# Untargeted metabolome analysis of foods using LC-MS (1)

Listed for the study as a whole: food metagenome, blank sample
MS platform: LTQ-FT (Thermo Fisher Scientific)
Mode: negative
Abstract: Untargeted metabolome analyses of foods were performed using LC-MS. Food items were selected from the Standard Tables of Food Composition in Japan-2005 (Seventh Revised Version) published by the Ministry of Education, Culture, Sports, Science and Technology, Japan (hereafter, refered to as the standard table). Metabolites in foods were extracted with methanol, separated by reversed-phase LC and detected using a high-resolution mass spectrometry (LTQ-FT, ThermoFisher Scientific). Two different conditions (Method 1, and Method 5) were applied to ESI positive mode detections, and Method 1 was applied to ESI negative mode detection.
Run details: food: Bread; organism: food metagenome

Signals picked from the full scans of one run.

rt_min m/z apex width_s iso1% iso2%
101.77 315.255 2.3e4 22 16 -
101.77 253.254 1.7e4 20 13 -
101.77 557.322 1.6e4 37 25 -
101.77 810.589 1.4e4 15 33 -
101.77 297.244 9.1e3 25 - -
101.77 873.562 7.4e3 20 55 -
101.81 428.294 8.3e3 20 - -
101.81 690.603 7.5e3 22 - -
101.81 845.523 6.7e3 32 58 -
101.81 887.653 6.4e3 17 47 -
101.85 491.279 3.1e4 15 - -
101.85 950.637 2.4e4 15 42 18
101.85 863.577 9.6e3 15 58 -
101.85 800.592 8.8e3 22 49 -
101.85 493.276 8.5e3 15 - -
101.85 848.628 7.7e3 12 - -
101.85 986.614 7.0e3 12 68 -
101.85 911.614 6.6e3 10 - -
101.90 1001.610 1.2e4 12 68 -
101.90 1200.745 9.6e3 20 60 20
101.90 767.522 6.9e3 37 - -
101.94 501.308 2.3e4 15 24 -
101.94 863.395 2.1e4 15 45 15
101.94 741.385 1.9e4 25 34 26
101.94 1251.718 1.2e4 12 66 -
101.94 441.313 6.6e3 12 - -
101.98 1091.604 3.2e4 10 51 -
101.98 485.276 3.0e4 15 25 -
101.98 953.574 2.8e4 15 51 13
102.02 715.458 1.1e4 37 38 -
102.02 816.534 7.2e3 35 - -
102.02 741.506 6.8e3 30 - -
102.06 1019.619 4.0e4 18 46 14
102.06 397.255 2.5e4 40 - -
102.06 817.563 1.9e4 35 52 28
102.06 790.600 8.2e3 33 45 27
102.11 573.325 2.9e4 40 19 -
102.11 677.551 2.8e4 33 36 33
102.11 766.518 1.4e4 35 - -
102.11 429.245 1.4e4 42 20 37
